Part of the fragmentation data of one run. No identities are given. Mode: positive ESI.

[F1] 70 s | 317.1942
- pico 271.0084 intens. 4
- pico 274.9922 intens. 100
- pico 275.9984 intens. 16
- pico 287.0077 intens. 7
- pico 287.9963 intens. 4
- pico 288.9943 intens. 19
- pico 290.0110 intens. 4
- pico 298.9938 intens. 3

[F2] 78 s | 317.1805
- pico 271.0059 intens. 4
- pico 274.9990 intens. 100
- pico 275.9753 intens. 15
- pico 286.9868 intens. 6
- pico 288.0799 intens. 4
- pico 289.0335 intens. 22

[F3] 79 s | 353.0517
- pico 274.9979 intens. 30
- pico 275.9543 intens. 4
- pico 288.0892 intens. 3
- pico 316.0720 intens. 11
- pico 316.9966 intens. 100
- pico 318.0175 intens. 17
- pico 334.0663 intens. 9
- pico 335.0763 intens. 6

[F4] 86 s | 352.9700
- pico 274.0288 intens. 14
- pico 274.9984 intens. 27
- pico 288.0408 intens. 17
- pico 289.0071 intens. 5
- pico 298.9654 intens. 3
- pico 316.0288 intens. 76
- pico 317.0178 intens. 100
- pico 318.0217 intens. 13
- pico 334.0493 intens. 80
- pico 335.0245 intens. 16
- pico 336.0704 intens. 7

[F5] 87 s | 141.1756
- pico 111.2075 intens. 100
- pico 121.1763 intens. 56
- pico 131.9596 intens. 56

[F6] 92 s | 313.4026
- pico 103.0844 intens. 20
- pico 107.1155 intens. 19
- pico 108.1147 intens. 31
- pico 109.1132 intens. 59
- pico 115.0600 intens. 16
- pico 137.1378 intens. 48
- pico 144.0585 intens. 21
- pico 145.0382 intens. 75
- pico 156.1781 intens. 19
- pico 207.0530 intens. 20
- pico 215.0993 intens. 27
- pico 219.2365 intens. 26
- pico 221.1032 intens. 24
- pico 227.0256 intens. 24
- pico 239.0532 intens. 16
- pico 251.9539 intens. 16
- pico 253.1824 intens. 24
- pico 257.2031 intens. 100
- pico 265.9807 intens. 24
- pico 268.0843 intens. 18
- pico 273.7721 intens. 35
- pico 277.0677 intens. 39
- pico 283.9904 intens. 16
- pico 294.1694 intens. 30
- pico 294.9098 intens. 26
- pico 295.2219 intens. 67
- pico 296.1588 intens. 69
- pico 311.2095 intens. 28

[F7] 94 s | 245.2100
- pico 109.0218 intens. 11
- pico 120.0783 intens. 100
- pico 131.0342 intens. 7
- pico 132.9656 intens. 5
- pico 144.0514 intens. 7
- pico 147.0219 intens. 8
- pico 150.9600 intens. 5
- pico 155.9278 intens. 7
- pico 163.9906 intens. 7
- pico 167.0840 intens. 5
- pico 170.8657 intens. 8
- pico 174.0844 intens. 5
- pico 185.0730 intens. 18
- pico 186.1821 intens. 35
- pico 188.1169 intens. 5
- pico 189.0945 intens. 7
- pico 197.0463 intens. 4
- pico 201.2431 intens. 6
- pico 203.1777 intens. 6
- pico 208.1169 intens. 8
- pico 213.8656 intens. 5
- pico 217.0626 intens. 59
- pico 222.9594 intens. 6
- pico 224.9762 intens. 7
- pico 226.1156 intens. 5
- pico 227.8481 intens. 7
- pico 228.8467 intens. 5
- pico 230.7447 intens. 12

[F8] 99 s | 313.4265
- pico 101.1085 intens. 29
- pico 109.1053 intens. 87
- pico 111.0725 intens. 21
- pico 121.1210 intens. 26
- pico 123.0325 intens. 34
- pico 124.1469 intens. 19
- pico 133.0639 intens. 100
- pico 145.0558 intens. 51
- pico 163.0590 intens. 36
- pico 172.1448 intens. 23
- pico 189.1027 intens. 33
- pico 207.0448 intens. 18
- pico 212.9282 intens. 26
- pico 221.2093 intens. 21
- pico 228.0701 intens. 22
- pico 229.0494 intens. 26
- pico 232.8035 intens. 21
- pico 242.7732 intens. 20
- pico 250.8657 intens. 19
- pico 253.9278 intens. 22
- pico 257.1083 intens. 23
- pico 267.0734 intens. 23
- pico 270.0534 intens. 42
- pico 277.0844 intens. 18
- pico 284.9907 intens. 22
- pico 293.9955 intens. 27
- pico 296.0165 intens. 36
- pico 311.8993 intens. 42

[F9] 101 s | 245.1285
- pico 101.8653 intens. 3
- pico 120.0790 intens. 100
- pico 125.0847 intens. 4
- pico 147.1383 intens. 18
- pico 149.0529 intens. 4
- pico 161.0530 intens. 7
- pico 164.9596 intens. 7
- pico 166.9969 intens. 5
- pico 172.0527 intens. 4
- pico 175.0669 intens. 7
- pico 185.0294 intens. 3
- pico 186.1971 intens. 32
- pico 187.1761 intens. 11
- pico 197.0530 intens. 4
- pico 201.0528 intens. 7
- pico 208.1161 intens. 6
- pico 212.1156 intens. 4
- pico 214.9900 intens. 10
- pico 217.1391 intens. 74
- pico 223.0527 intens. 3
- pico 224.9579 intens. 7
- pico 225.1585 intens. 7
- pico 225.9774 intens. 6
- pico 227.0521 intens. 28
- pico 228.8965 intens. 3
- pico 233.1160 intens. 6
- pico 243.0225 intens. 6

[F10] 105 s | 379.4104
- pico 159.1484 intens. 57
- pico 204.0531 intens. 23
- pico 234.1037 intens. 31
- pico 251.0388 intens. 30
- pico 253.1802 intens. 22
- pico 255.1249 intens. 37
- pico 262.1782 intens. 22
- pico 264.0118 intens. 27
- pico 277.0223 intens. 23
- pico 287.9755 intens. 24
- pico 289.9599 intens. 22
- pico 294.1676 intens. 32
- pico 295.2496 intens. 42
- pico 298.0528 intens. 22
- pico 319.8679 intens. 23
- pico 332.1338 intens. 32
- pico 334.1508 intens. 90
- pico 335.1323 intens. 23
- pico 344.8346 intens. 22
- pico 345.9285 intens. 24
- pico 352.7719 intens. 23
- pico 357.7234 intens. 23
- pico 358.1610 intens. 24
- pico 359.7097 intens. 25
- pico 359.9242 intens. 23
- pico 361.0669 intens. 100
- pico 361.6798 intens. 30
- pico 361.9324 intens. 36

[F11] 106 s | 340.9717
- pico 109.1408 intens. 80
- pico 116.0844 intens. 72
- pico 125.1140 intens. 34
- pico 174.1155 intens. 35
- pico 178.9756 intens. 52
- pico 180.0218 intens. 42
- pico 181.0799 intens. 49
- pico 199.0593 intens. 37
- pico 205.0215 intens. 43
- pico 211.0695 intens. 69
- pico 212.9910 intens. 62
- pico 236.9297 intens. 41
- pico 247.1500 intens. 84
- pico 249.0056 intens. 35
- pico 265.2783 intens. 87
- pico 265.9944 intens. 36
- pico 277.0996 intens. 34
- pico 283.1924 intens. 49
- pico 308.9438 intens. 42
- pico 309.9109 intens. 44
- pico 312.1157 intens. 45
- pico 314.2767 intens. 48
- pico 315.9318 intens. 36
- pico 321.1866 intens. 71
- pico 322.0239 intens. 95
- pico 322.2695 intens. 58
- pico 325.0249 intens. 100
- pico 325.4006 intens. 37

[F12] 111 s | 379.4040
- pico 171.1390 intens. 29
- pico 200.8970 intens. 27
- pico 212.0355 intens. 38
- pico 215.0534 intens. 42
- pico 217.0753 intens. 29
- pico 232.0228 intens. 27
- pico 252.1798 intens. 44
- pico 253.1404 intens. 46
- pico 263.9280 intens. 33
- pico 280.3506 intens. 25
- pico 299.8969 intens. 28
- pico 317.7285 intens. 48
- pico 319.0218 intens. 42
- pico 334.2011 intens. 100
- pico 347.0244 intens. 29
- pico 352.3030 intens. 29
- pico 356.8969 intens. 26
- pico 359.8219 intens. 27
- pico 360.2266 intens. 46
- pico 360.7719 intens. 24
- pico 361.1555 intens. 47
- pico 361.4134 intens. 47
- pico 361.8433 intens. 29
- pico 362.2150 intens. 48
- pico 363.1413 intens. 50
- pico 366.8588 intens. 36
- pico 367.8342 intens. 26
- pico 368.6940 intens. 31

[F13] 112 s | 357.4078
- pico 119.0793 intens. 20
- pico 133.0984 intens. 100
- pico 145.0395 intens. 48
- pico 146.1043 intens. 30
- pico 163.0351 intens. 36
- pico 177.0919 intens. 33
- pico 188.9492 intens. 63
- pico 195.0393 intens. 40
- pico 206.1541 intens. 22
- pico 207.0919 intens. 18
- pico 231.0844 intens. 20
- pico 251.1136 intens. 33
- pico 261.9907 intens. 23
- pico 265.1371 intens. 20
- pico 268.0217 intens. 21
- pico 283.3062 intens. 53
- pico 296.0530 intens. 26
- pico 303.0652 intens. 21
- pico 313.0172 intens. 36
- pico 313.3033 intens. 18
- pico 328.0218 intens. 34
- pico 333.2727 intens. 27
- pico 336.1155 intens. 23
- pico 338.0266 intens. 49
- pico 338.2077 intens. 42
- pico 339.2757 intens. 96
- pico 340.3050 intens. 50
- pico 340.9141 intens. 22

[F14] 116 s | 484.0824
- pico 178.9176 intens. 33
- pico 185.8779 intens. 26
- pico 210.9509 intens. 28
- pico 222.0184 intens. 30
- pico 223.9053 intens. 44
- pico 238.9590 intens. 48
- pico 252.0249 intens. 26
- pico 258.0184 intens. 26
- pico 268.9376 intens. 39
- pico 270.1510 intens. 27
- pico 286.9284 intens. 100
- pico 288.0010 intens. 26
- pico 350.9910 intens. 33
- pico 353.8349 intens. 40
- pico 364.9677 intens. 27
- pico 368.7963 intens. 27
- pico 369.2571 intens. 34
- pico 379.0225 intens. 27
- pico 381.0811 intens. 56
- pico 397.1445 intens. 31
- pico 399.0212 intens. 53
- pico 425.2555 intens. 35
- pico 437.9339 intens. 39
- pico 449.0963 intens. 35
- pico 458.7050 intens. 25
- pico 460.9070 intens. 30
- pico 464.7882 intens. 38
- pico 466.1032 intens. 58

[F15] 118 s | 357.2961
- pico 133.0678 intens. 78
- pico 145.0271 intens. 68
- pico 151.0121 intens. 44
- pico 159.1157 intens. 19
- pico 160.8379 intens. 20
- pico 189.0297 intens. 40
- pico 216.8968 intens. 23
- pico 218.0846 intens. 29
- pico 238.2128 intens. 21
- pico 243.9600 intens. 34
- pico 247.1688 intens. 30
- pico 251.1124 intens. 55
- pico 263.2034 intens. 63
- pico 265.1977 intens. 51
- pico 278.9280 intens. 38
- pico 283.2878 intens. 20
- pico 295.0393 intens. 66
- pico 306.2146 intens. 28
- pico 313.1469 intens. 49
- pico 322.1121 intens. 25
- pico 325.0729 intens. 27
- pico 334.8633 intens. 23
- pico 335.8363 intens. 23
- pico 337.9739 intens. 30
- pico 339.1661 intens. 100
- pico 339.4055 intens. 41
- pico 339.9734 intens. 26
- pico 344.0753 intens. 32

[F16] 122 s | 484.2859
- pico 185.8657 intens. 35
- pico 238.8974 intens. 42
- pico 268.9625 intens. 35
- pico 287.9268 intens. 35
- pico 290.7228 intens. 46
- pico 291.0803 intens. 53
- pico 314.0132 intens. 47
- pico 327.1479 intens. 43
- pico 335.0118 intens. 93
- pico 336.1332 intens. 36
- pico 339.1758 intens. 70
- pico 350.1037 intens. 42
- pico 365.0405 intens. 41
- pico 380.0539 intens. 33
- pico 407.1469 intens. 36
- pico 410.1469 intens. 33
- pico 423.1776 intens. 36
- pico 424.1196 intens. 100
- pico 448.1963 intens. 97
- pico 450.1718 intens. 64
- pico 451.0844 intens. 42
- pico 456.8015 intens. 37
- pico 459.6782 intens. 35
- pico 464.9659 intens. 80
- pico 465.1543 intens. 82
- pico 466.0897 intens. 90
- pico 477.5548 intens. 46
- pico 481.9292 intens. 34

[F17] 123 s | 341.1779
- pico 109.0595 intens. 14
- pico 138.9907 intens. 23
- pico 147.0845 intens. 14
- pico 181.2192 intens. 26
- pico 203.0219 intens. 15
- pico 206.1915 intens. 18
- pico 222.9594 intens. 17
- pico 239.1257 intens. 22
- pico 247.0587 intens. 29
- pico 265.2139 intens. 52
- pico 267.8040 intens. 24
- pico 268.1205 intens. 15
- pico 277.8039 intens. 17
- pico 278.3358 intens. 20
- pico 283.1265 intens. 35
- pico 285.2017 intens. 40
- pico 295.0844 intens. 18
- pico 296.2033 intens. 16
- pico 304.2683 intens. 13
- pico 304.8999 intens. 19
- pico 321.1861 intens. 49
- pico 322.0468 intens. 100
- pico 322.6866 intens. 15
- pico 323.1349 intens. 48
- pico 323.3783 intens. 23
- pico 324.1481 intens. 53
- pico 325.2432 intens. 15
- pico 333.8541 intens. 17

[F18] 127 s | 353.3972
- pico 235.0575 intens. 6
- pico 245.0424 intens. 8
- pico 247.0268 intens. 5
- pico 261.0485 intens. 4
- pico 271.0740 intens. 7
- pico 273.0623 intens. 4
- pico 289.0201 intens. 36
- pico 290.0255 intens. 8
- pico 299.0148 intens. 4
- pico 307.0230 intens. 7
- pico 317.0175 intens. 35
- pico 318.0539 intens. 8
- pico 334.1179 intens. 10
- pico 335.0298 intens. 100
- pico 335.9941 intens. 16
- pico 337.0824 intens. 3

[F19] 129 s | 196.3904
- pico 120.9952 intens. 17
- pico 121.1491 intens. 6
- pico 123.0289 intens. 9
- pico 125.1423 intens. 4
- pico 134.8961 intens. 12
- pico 155.0850 intens. 17
- pico 163.1467 intens. 34
- pico 167.0213 intens. 4
- pico 173.9595 intens. 35
- pico 175.9262 intens. 28
- pico 177.1271 intens. 100
- pico 178.0200 intens. 5
- pico 178.8510 intens. 68
- pico 179.1309 intens. 57

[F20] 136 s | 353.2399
- pico 232.9650 intens. 5
- pico 234.9860 intens. 4
- pico 245.0616 intens. 6
- pico 261.0353 intens. 4
- pico 271.0309 intens. 4
- pico 289.0283 intens. 37
- pico 290.0164 intens. 7
- pico 307.0433 intens. 8
- pico 317.0036 intens. 36
- pico 318.0007 intens. 7
- pico 335.0039 intens. 100
- pico 335.9969 intens. 12

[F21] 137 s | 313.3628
- pico 108.8734 intens. 24
- pico 109.1253 intens. 98
- pico 123.1481 intens. 76
- pico 145.0508 intens. 95
- pico 149.1006 intens. 36
- pico 159.9594 intens. 25
- pico 165.0698 intens. 47
- pico 172.0831 intens. 44
- pico 173.1875 intens. 34
- pico 187.0624 intens. 22
- pico 195.1232 intens. 38
- pico 218.9908 intens. 25
- pico 221.2097 intens. 22
- pico 222.0020 intens. 21
- pico 239.1156 intens. 77
- pico 254.0231 intens. 27
- pico 257.1531 intens. 49
- pico 265.8882 intens. 40
- pico 269.2081 intens. 29
- pico 277.1791 intens. 26
- pico 283.1067 intens. 23
- pico 284.3412 intens. 34
- pico 293.9118 intens. 68
- pico 295.0663 intens. 35
- pico 296.1528 intens. 100
- pico 297.0843 intens. 75
- pico 297.9259 intens. 21
- pico 299.1171 intens. 27

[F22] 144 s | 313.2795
- pico 101.0001 intens. 95
- pico 109.0645 intens. 84
- pico 111.0039 intens. 40
- pico 122.9926 intens. 38
- pico 125.0225 intens. 61
- pico 131.1156 intens. 34
- pico 134.9908 intens. 69
- pico 139.0528 intens. 44
- pico 145.1796 intens. 86
- pico 151.0648 intens. 63
- pico 214.2405 intens. 41
- pico 226.8350 intens. 82
- pico 228.2575 intens. 66
- pico 237.0996 intens. 90
- pico 239.1052 intens. 74
- pico 250.9904 intens. 34
- pico 251.8030 intens. 49
- pico 254.2070 intens. 40
- pico 256.8558 intens. 45
- pico 269.1157 intens. 49
- pico 276.9676 intens. 79
- pico 284.7963 intens. 50
- pico 286.1781 intens. 44
- pico 293.1660 intens. 97
- pico 295.2794 intens. 46
- pico 296.0958 intens. 100
- pico 298.8209 intens. 51
- pico 300.3035 intens. 45

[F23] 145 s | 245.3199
- pico 120.0551 intens. 100
- pico 131.0835 intens. 4
- pico 135.0799 intens. 6
- pico 147.0214 intens. 7
- pico 161.0064 intens. 4
- pico 163.1156 intens. 6
- pico 164.9283 intens. 3
- pico 171.0522 intens. 4
- pico 181.0219 intens. 11
- pico 185.0698 intens. 14
- pico 196.9966 intens. 9
- pico 197.2114 intens. 6
- pico 200.1779 intens. 6
- pico 201.9595 intens. 7
- pico 202.9902 intens. 6
- pico 206.8971 intens. 5
- pico 209.0496 intens. 6
- pico 212.8348 intens. 4
- pico 215.1604 intens. 8
- pico 215.8339 intens. 6
- pico 217.0220 intens. 99
- pico 224.9281 intens. 12
- pico 227.8968 intens. 7
- pico 229.0725 intens. 13
- pico 243.1155 intens. 12

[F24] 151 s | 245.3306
- pico 111.0724 intens. 3
- pico 112.1156 intens. 3
- pico 120.0588 intens. 100
- pico 121.1074 intens. 6
- pico 131.1144 intens. 8
- pico 131.9906 intens. 11
- pico 134.9619 intens. 18
- pico 136.0216 intens. 5
- pico 147.9593 intens. 3
- pico 154.0530 intens. 4
- pico 159.1155 intens. 4
- pico 161.0845 intens. 8
- pico 166.9561 intens. 5
- pico 182.8347 intens. 4
- pico 183.0286 intens. 4
- pico 186.0098 intens. 13
- pico 188.0531 intens. 6
- pico 188.9379 intens. 6
- pico 198.0530 intens. 9
- pico 200.1192 intens. 13
- pico 200.9919 intens. 5
- pico 201.2409 intens. 8
- pico 201.8961 intens. 3
- pico 217.0360 intens. 98
- pico 225.7838 intens. 7
- pico 226.0402 intens. 9
- pico 227.0618 intens. 10
- pico 229.1145 intens. 8

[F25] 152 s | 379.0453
- pico 135.0777 intens. 52
- pico 171.0648 intens. 61
- pico 195.0395 intens. 43
- pico 198.0842 intens. 37
- pico 240.8967 intens. 62
- pico 251.0685 intens. 100
- pico 252.1455 intens. 60
- pico 253.1669 intens. 42
- pico 279.1824 intens. 48
- pico 289.0446 intens. 54
- pico 295.2957 intens. 96
- pico 306.1290 intens. 44
- pico 307.2181 intens. 38
- pico 315.8029 intens. 57
- pico 317.0882 intens. 36
- pico 329.7091 intens. 38
- pico 334.0533 intens. 36
- pico 338.0545 intens. 42
- pico 338.3681 intens. 48
- pico 341.0942 intens. 40
- pico 343.1777 intens. 37
- pico 347.0217 intens. 39
- pico 356.2143 intens. 42
- pico 357.0056 intens. 62
- pico 357.8060 intens. 45
- pico 359.2006 intens. 54
- pico 360.9389 intens. 80
- pico 362.2272 intens. 68

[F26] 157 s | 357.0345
- pico 133.0505 intens. 92
- pico 145.0276 intens. 94
- pico 163.1299 intens. 28
- pico 177.0290 intens. 17
- pico 184.0530 intens. 20
- pico 188.9636 intens. 22
- pico 206.9391 intens. 63
- pico 215.0368 intens. 42
- pico 245.1470 intens. 36
- pico 253.0406 intens. 25
- pico 261.2094 intens. 17
- pico 263.1802 intens. 27
- pico 265.1142 intens. 41
- pico 265.3016 intens. 18
- pico 283.2308 intens. 19
- pico 285.1468 intens. 18
- pico 297.9039 intens. 26
- pico 300.3622 intens. 31
- pico 301.0735 intens. 67
- pico 310.8984 intens. 28
- pico 313.0906 intens. 42
- pico 323.1156 intens. 41
- pico 327.0001 intens. 18
- pico 332.8985 intens. 36
- pico 337.1932 intens. 100
- pico 338.1166 intens. 27
- pico 339.2020 intens. 100
- pico 354.1304 intens. 22

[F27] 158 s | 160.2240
- pico 114.9847 intens. 25
- pico 135.9589 intens. 6
- pico 139.9448 intens. 11
- pico 140.8713 intens. 12
- pico 141.1166 intens. 44
- pico 141.9983 intens. 100
- pico 149.9588 intens. 17

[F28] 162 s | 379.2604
- pico 185.1149 intens. 26
- pico 195.0295 intens. 41
- pico 211.0634 intens. 25
- pico 223.0524 intens. 35
- pico 225.1465 intens. 26
- pico 236.1409 intens. 25
- pico 237.1105 intens. 47
- pico 238.2412 intens. 26
- pico 239.1338 intens. 27
- pico 252.1431 intens. 36
- pico 253.0913 intens. 44
- pico 253.2627 intens. 33
- pico 264.0219 intens. 31
- pico 273.1157 intens. 33
- pico 316.3239 intens. 28
- pico 333.9758 intens. 31
- pico 334.1747 intens. 44
- pico 337.1665 intens. 31
- pico 345.8919 intens. 36
- pico 357.6627 intens. 47
- pico 358.7400 intens. 33
- pico 359.9306 intens. 100
- pico 361.0711 intens. 76
- pico 362.0904 intens. 49
- pico 362.2868 intens. 44
- pico 362.6718 intens. 36
- pico 370.3969 intens. 24
- pico 375.8895 intens. 25

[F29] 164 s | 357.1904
- pico 133.0567 intens. 62
- pico 134.0140 intens. 13
- pico 144.8981 intens. 13
- pico 145.1011 intens. 18
- pico 189.0675 intens. 13
- pico 195.0596 intens. 13
- pico 251.0249 intens. 11
- pico 265.0950 intens. 100
- pico 266.1521 intens. 20
- pico 267.1346 intens. 14
- pico 269.0568 intens. 23
- pico 295.0434 intens. 12
- pico 296.2443 intens. 11
- pico 298.0424 intens. 23
- pico 300.9280 intens. 11
- pico 302.0326 intens. 12
- pico 308.1467 intens. 11
- pico 310.0481 intens. 14
- pico 313.1426 intens. 14
- pico 320.0225 intens. 21
- pico 327.1179 intens. 63
- pico 337.1729 intens. 33
- pico 338.0815 intens. 22
- pico 338.3312 intens. 14
- pico 339.1185 intens. 21
- pico 340.0935 intens. 14
- pico 340.3886 intens. 17
- pico 341.1320 intens. 29

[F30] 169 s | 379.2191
- pico 171.0928 intens. 52
- pico 195.1142 intens. 44
- pico 210.9873 intens. 27
- pico 229.0876 intens. 26
- pico 239.8032 intens. 32
- pico 252.1747 intens. 81
- pico 253.1192 intens. 89
- pico 264.9371 intens. 27
- pico 276.8664 intens. 27
- pico 291.0531 intens. 31
- pico 293.3498 intens. 46
- pico 309.1298 intens. 28
- pico 315.8030 intens. 48
- pico 316.0845 intens. 100
- pico 329.9167 intens. 33
- pico 331.9596 intens. 28
- pico 332.9826 intens. 39
- pico 333.9981 intens. 57
- pico 336.8236 intens. 54
- pico 349.1471 intens. 38
- pico 351.1015 intens. 68
- pico 359.9081 intens. 74
- pico 360.8685 intens. 28
- pico 361.0566 intens. 71
- pico 361.9692 intens. 26
- pico 362.2164 intens. 26
- pico 363.1618 intens. 52
- pico 376.7733 intens. 29

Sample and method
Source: Fungi
Instrument: amaZon X
Preparation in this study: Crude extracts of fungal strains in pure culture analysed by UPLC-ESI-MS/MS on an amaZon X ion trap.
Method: UPLC-ESI-MS/MS, amaZon X
Setting: root endosphere isolate
Material: crude extract of pure fungal culture
Dataset: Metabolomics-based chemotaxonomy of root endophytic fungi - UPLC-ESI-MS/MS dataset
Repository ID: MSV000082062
